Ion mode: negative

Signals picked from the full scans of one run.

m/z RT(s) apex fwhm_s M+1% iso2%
152.990 51 7.8e1 3 - -
565.026 52 1.1e3 6 19 -
602.980 52 2.9e2 5 - -
165.033 52 6.2e1 4 - -
549.031 53 7.9e1 5 - -
606.052 54 2.7e2 6 - -
243.888 54 2.4e2 5 - -
197.898 54 2.2e2 5 - -
199.894 54 9.5e1 4 - -
225.919 54 4.3e1 4 - -
257.884 55 9.2e1 5 - -
341.094 56 1.1e3 3 - -
404.090 56 2.2e2 3 - -
436.358 57 4.1e2 3 - -
1366.008 57 1.5e2 3 59 -
540.035 57 1.4e2 3 - -
617.941 57 1.2e2 11 - -
618.959 57 6.0e1 15 - -
133.007 58 3.6e2 8 - -
607.999 58 2.0e2 6 - -
213.895 58 1.1e2 12 - -
210.897 58 9.9e1 12 - -
609.997 58 6.4e1 5 - -
260.886 58 5.9e1 11 - -
797.924 58 5.3e1 9 - -
114.998 59 2.2e2 12 - -
214.895 59 1.3e2 12 - -
196.965 59 1.2e2 10 - -
216.969 59 8.1e1 7 - -
212.894 59 7.0e1 12 - -
589.912 59 5.7e1 14 - -
629.962 59 5.7e1 14 - -
757.841 59 4.2e1 7 - -
216.895 60 1.7e2 12 - -
617.956 60 8.3e1 12 - -
246.929 60 4.5e1 9 - -
616.961 60 3.9e1 12 - -
244.849 61 4.1e1 7 - -
405.768 62 7.9e1 6 - -
404.769 63 1.1e2 13 - -
248.931 63 5.0e1 17 - -
400.769 64 1.0e2 9 - -
146.893 64 4.0e1 29 - -
403.773 65 1.1e2 13 - -
562.899 65 6.9e1 15 - -
559.903 65 5.8e1 7 - -
747.831 65 3.9e1 10 - -
615.967 65 3.9e1 7 - -
914.019 65 3.6e1 7 - -
625.960 66 3.7e2 14 22 54
563.901 66 1.4e2 16 - -
402.773 66 1.3e2 9 - -
406.770 66 1.0e2 9 - -
398.768 66 6.9e1 8 - -
399.773 66 6.6e1 10 - -
753.828 66 6.4e1 7 - -
408.773 66 5.3e1 11 - -
751.832 66 4.9e1 12 - -
1066.981 66 4.0e1 7 - -
921.972 66 3.7e1 6 - -
436.012 67 3.5e3 16 - -
436.537 67 2.7e2 7 - -
565.897 67 7.5e1 7 - -
1368.022 67 7.3e1 7 - -
401.769 67 7.2e1 14 - -
1366.017 67 6.6e1 8 - -
749.835 67 4.3e1 13 - -
465.911 67 3.8e1 9 - -
440.027 68 1.4e2 16 - -
561.901 68 8.5e1 7 - -
560.904 68 8.4e1 15 - -
565.904 68 7.9e1 16 - -
750.845 68 4.4e1 10 - -
928.979 69 7.9e1 8 - -
930.977 69 6.3e1 8 - -
557.906 69 6.3e1 10 - -
175.018 71 6.1e1 6 - -
306.767 73 4.7e1 8 - -
422.010 76 5.8e2 6 - -
240.857 76 4.1e1 12 - -
424.010 77 8.8e2 3 - -
423.016 77 8.5e2 3 - -
390.038 79 6.1e1 5 - -
304.772 80 6.3e1 13 - -
250.933 81 5.2e1 13 - -
306.776 82 4.5e1 9 - -
248.927 83 5.1e1 9 - -
246.926 84 5.1e1 27 - -
404.927 84 4.3e1 6 - -
406.931 85 4.0e1 10 - -
306.064 86 3.5e2 5 - -
272.077 86 1.4e2 5 - -
683.958 86 7.5e1 10 - -
363.977 86 5.6e1 5 - -
359.983 86 5.0e1 6 - -
799.015 87 3.5e2 6 28 -
111.004 87 9.2e1 7 - -
318.888 87 7.8e1 6 - -
458.779 87 6.2e1 6 - -
464.779 87 4.1e1 14 - -
1180.136 88 1.1e3 4 46 -
1120.987 88 9.8e1 6 - -
437.033 89 3.1e3 6 - -
1366.017 89 2.8e3 4 49 -
873.060 89 1.5e3 3 - -
372.026 89 1.5e3 5 19 19
1369.017 89 1.2e3 4 99 -
437.359 89 7.8e2 4 - -
437.534 89 7.6e2 3 - -
563.905 89 7.2e2 4 24 55
515.984 89 7.0e2 4 - -
440.037 89 4.7e2 4 - -
560.905 89 4.6e2 5 - -
1372.011 89 4.2e2 4 - -
562.906 89 4.2e2 6 - -
557.907 89 4.1e2 5 - -
921.978 89 3.6e2 4 70 -
911.016 89 3.3e2 5 33 41
438.374 89 3.3e2 4 - -
559.904 89 2.9e2 5 - -
925.970 89 2.4e2 4 - -
895.040 89 2.3e2 5 - -
438.798 89 1.7e2 4 - -
914.988 89 1.6e2 4 - -
1026.945 89 1.6e2 4 - -
436.788 89 1.5e2 3 - -
435.736 89 1.4e2 11 - -
178.009 89 1.4e2 5 - -
290.974 89 1.3e2 5 - -
439.227 89 9.7e1 8 - -
259.003 89 8.5e1 3 - -
434.007 89 6.1e1 4 - -
1025.917 89 4.8e1 4 - -
631.836 89 4.5e1 8 - -
928.978 90 1.1e3 6 36 76
439.033 90 6.7e2 5 - -
932.971 90 2.8e2 6 - -
421.002 90 1.7e2 6 - -
1076.861 90 9.2e1 5 - -
1073.869 90 8.2e1 5 - -
934.973 90 8.0e1 5 - -
647.939 90 7.0e1 6 - -
625.837 90 7.0e1 6 - -
626.835 90 6.8e1 5 - -
534.944 90 5.6e1 6 - -
452.026 90 5.4e1 4 - -
440.824 90 4.3e1 5 - -
621.832 90 3.7e1 6 - -
491.949 91 3.3e2 6 - -
537.952 91 1.2e2 7 - -
539.952 91 7.2e1 4 - -
359.925 91 4.8e1 5 - -
607.948 95 1.1e2 7 - -
248.929 95 6.4e1 29 - -
308.774 95 5.1e1 39 - -
307.776 95 4.7e1 20 - -
300.778 95 3.9e1 4 - -
159.887 96 1.2e2 100 - -
156.887 96 1.0e2 36 - -
161.886 96 8.7e1 88 - -
154.957 96 7.0e1 5 - -
303.773 96 5.2e1 14 - -
429.816 96 4.6e1 6 - -
690.861 97 2.4e2 5 - -
286.924 97 2.0e2 7 16 52
162.886 97 1.9e2 640 - -
692.856 97 1.9e2 5 - -
114.998 97 1.6e2 7 - -
515.929 97 1.4e2 5 - -
242.934 97 9.0e1 6 - -
257.884 97 8.2e1 7 - -
284.923 97 6.6e1 7 - -
198.945 97 6.4e1 5 - -
262.886 97 5.7e1 8 - -
406.922 97 5.5e1 6 - -
240.857 97 5.3e1 21 - -
414.857 97 5.2e1 7 - -
405.931 97 5.1e1 4 - -
688.855 97 4.1e1 4 - -
402.929 98 4.1e2 7 16 -
160.885 98 1.4e2 596 - -
574.854 98 1.3e2 6 - -
260.884 98 1.2e2 7 - -
258.883 98 9.1e1 7 - -
576.852 98 8.2e1 4 - -
432.810 98 7.5e1 6 - -
400.929 98 7.2e1 5 - -
316.805 98 6.6e1 6 - -
430.805 98 6.0e1 6 - -
196.944 98 3.8e1 6 - -
620.856 99 6.7e1 6 - -
170.912 99 6.7e1 8 - -
306.775 99 6.0e1 19 - -
305.772 99 5.7e1 16 - -
250.933 99 5.5e1 18 - -
458.850 99 5.2e1 4 - -
426.810 99 4.6e1 5 - -
307.771 100 5.2e1 14 - -
300.776 103 4.3e1 14 - -
302.775 104 7.5e1 36 - -
304.775 104 7.5e1 57 - -
436.024 108 7.4e2 5 22 18
302.772 108 5.6e1 6 - -
763.185 110 1.3e2 7 - -
303.768 110 3.6e1 5 - -
117.014 111 5.9e1 3 - -
246.848 111 4.5e1 22 - -
598.067 111 4.0e1 6 - -
611.119 112 3.2e2 8 39 15
667.038 112 1.1e2 7 - -
763.188 116 1.0e2 3 - -
451.047 118 1.2e3 4 - -
452.038 118 1.2e3 5 21 -
505.958 118 2.9e2 4 - -
386.044 118 2.6e2 3 - -
450.035 119 2.4e3 6 - -
568.063 121 8.0e1 4 - -
306.770 123 5.6e1 20 - -
146.892 128 3.7e1 38 - -
248.931 129 4.7e1 8 - -
302.775 131 6.9e1 41 - -
305.770 131 6.2e1 13 - -
303.773 133 4.5e1 16 - -
156.888 136 8.9e1 32 - -
300.780 140 4.9e1 21 - -
246.925 141 3.6e1 26 - -
465.058 142 5.1e2 3 - -
466.051 142 5.0e2 3 - -
303.772 145 4.7e1 12 - -
303.778 149 4.6e1 7 - -
301.776 149 4.2e1 7 - -
477.010 152 1.0e2 7 - -
477.004 153 1.0e2 10 - -
304.771 156 6.5e1 16 - -
146.892 158 3.7e1 45 - -
436.023 160 3.8e1 29 - -
307.773 161 5.0e1 60 - -
250.933 166 4.3e1 10 - -
248.928 167 3.9e1 21 - -
555.154 168 6.0e1 3 - -
308.774 168 5.6e1 15 - -
479.072 169 1.9e3 4 - -
480.071 169 1.9e3 4 - -
301.778 170 4.1e1 10 - -
305.775 173 5.6e1 57 - -
248.931 178 4.6e1 27 - -
164.886 179 1.1e2 152 - -
246.926 180 4.1e1 31 - -
304.772 181 6.7e1 9 - -
303.776 182 4.7e1 32 - -
547.907 184 4.4e2 4 - -
421.041 185 2.6e3 4 - -
422.032 185 2.6e3 4 - -
898.986 185 1.3e3 4 - -
897.993 185 5.7e2 4 - -
475.952 185 4.5e2 4 19 55
436.027 185 4.0e2 5 - -
544.911 185 3.1e2 4 - -
549.911 185 3.0e2 4 - -
543.911 185 2.0e2 4 - -
514.953 185 1.8e2 4 - -
623.864 185 1.5e2 5 - -
625.870 185 1.3e2 4 - -
343.928 185 6.3e1 5 - -
613.844 185 4.5e1 4 - -
523.950 186 7.8e1 5 - -
438.028 186 6.9e1 5 - -
323.123 187 3.9e2 4 - -
285.048 190 6.5e2 3 - -
371.082 190 6.3e2 4 - -
572.900 190 4.7e1 3 - -
574.919 191 6.9e1 5 - -
784.122 192 5.0e1 11 - -
304.776 196 9.0e1 30 - -
302.775 197 7.3e1 42 - -
307.773 197 4.2e1 8 - -
428.088 200 1.1e3 3 - -
985.183 200 1.1e3 3 - -
619.967 200 9.7e2 3 29 -
1043.100 200 9.2e2 3 - -
617.968 200 7.3e2 3 - -
616.969 200 5.9e2 6 - -
613.971 200 4.9e2 3 - -
615.971 200 3.8e2 3 - -
493.496 200 2.5e2 3 - -
493.678 200 1.6e2 4 - -
447.673 200 3.7e1 11 - -
492.082 201 9.2e4 4 24 14
448.043 201 2.4e3 3 - -
449.035 201 1.9e3 3 - -
574.919 201 2.4e2 3 - -
502.960 202 2.0e2 5 - -
306.774 206 6.8e1 95 - -
248.931 206 3.9e1 6 - -
308.777 208 5.3e1 14 - -
755.175 211 1.0e3 5 41 12
883.055 211 7.2e1 3 - -
246.929 215 3.7e1 15 - -
302.771 216 6.4e1 8 - -
250.931 216 4.4e1 8 - -
301.776 216 4.1e1 22 - -
248.930 217 3.6e1 10 - -
508.077 219 1.7e2 5 - -
304.775 219 7.3e1 20 - -
300.778 219 4.0e1 11 - -
739.180 222 4.0e4 3 36 7
841.110 222 1.6e3 4 - -
885.075 222 1.3e3 4 42 51
882.074 222 8.8e2 4 - -
843.108 222 8.3e2 5 40 -
795.106 222 8.1e2 3 - -
742.207 222 8.0e2 4 - -
884.076 222 7.8e2 4 - -
879.074 222 6.7e2 3 39 -
867.063 222 5.1e2 3 - -
797.105 222 4.2e2 5 - -
865.066 222 4.1e2 3 - -
834.102 222 4.1e2 4 - -
775.161 222 3.8e2 4 - -
943.024 222 3.8e2 3 41 76
864.068 222 3.4e2 3 - -
593.129 222 3.0e2 4 - -
839.109 222 2.5e2 4 - -
801.145 222 1.9e2 4 - -
863.069 222 1.9e2 4 - -
1008.953 222 1.3e2 3 - -
942.013 222 1.2e2 4 - -
1010.963 222 1.2e2 4 - -
792.101 222 1.1e2 4 - -
966.013 222 9.6e1 4 - -
937.000 222 9.3e1 4 - -
739.463 223 7.4e1 5 - -
434.042 226 1.6e3 4 - -
422.043 226 5.6e2 3 - -
450.041 226 4.1e2 3 - -
205.039 228 5.8e2 5 - -
533.017 228 5.5e2 3 - -
535.018 228 2.0e2 5 - -
526.020 228 1.9e2 5 - -
654.864 228 1.1e2 3 - -
325.080 228 8.6e1 3 - -
658.869 228 8.5e1 3 - -
655.861 228 7.7e1 4 - -
385.097 229 1.2e3 5 39 -
250.935 230 4.1e1 33 - -
477.044 232 1.8e3 5 - -
231.058 232 4.6e2 3 - -
478.049 233 1.5e3 3 - -
493.040 233 1.1e2 6 - -
481.044 234 3.0e2 6 22 -
306.770 234 5.6e1 9 - -
242.855 234 3.8e1 28 - -
389.111 235 8.6e1 6 - -
385.099 236 3.4e2 4 - -
609.122 237 9.2e2 3 - -
240.859 237 4.7e1 32 - -
307.769 237 4.3e1 13 - -
303.773 237 3.9e1 8 - -
308.770 240 5.4e1 32 - -
740.190 240 3.8e1 5 - -
305.772 242 5.3e1 29 - -
304.771 243 7.2e1 9 - -
307.774 243 4.8e1 12 - -
755.189 244 7.5e1 11 - -
306.773 244 7.0e1 24 - -
825.218 247 1.4e2 3 - -
1341.303 247 1.1e2 5 - -
648.141 247 5.9e1 7 - -
133.007 249 3.8e2 6 - -
210.043 249 1.3e2 3 - -
114.999 249 6.8e1 3 - -
207.021 249 5.3e1 3 - -
304.777 251 6.0e1 8 - -
593.128 254 2.6e4 4 - -
695.053 254 9.6e2 4 - -
402.073 254 9.6e2 5 - -
739.017 254 8.2e2 4 - -
741.036 254 6.5e2 5 - -
737.017 254 6.1e2 4 - -
736.018 254 5.6e2 4 - -
697.050 254 4.3e2 4 - -
733.016 254 4.1e2 4 - -
596.152 254 3.9e2 4 - -
735.021 254 3.1e2 4 - -
649.048 254 3.0e2 5 - -
796.972 254 2.3e2 5 36 -
688.052 254 1.8e2 5 - -
743.051 254 1.8e2 4 - -
651.049 254 1.3e2 3 - -
800.971 254 1.1e2 4 - -
794.954 254 1.1e2 5 - -
862.899 254 1.0e2 6 - -
431.081 254 8.6e1 3 - -
864.897 254 8.1e1 5 - -
646.042 254 7.7e1 4 - -
721.009 254 7.2e1 6 - -
791.935 254 6.3e1 7 - -
751.009 254 6.1e1 5 - -
858.896 254 6.1e1 7 - -
677.093 254 5.1e1 5 - -
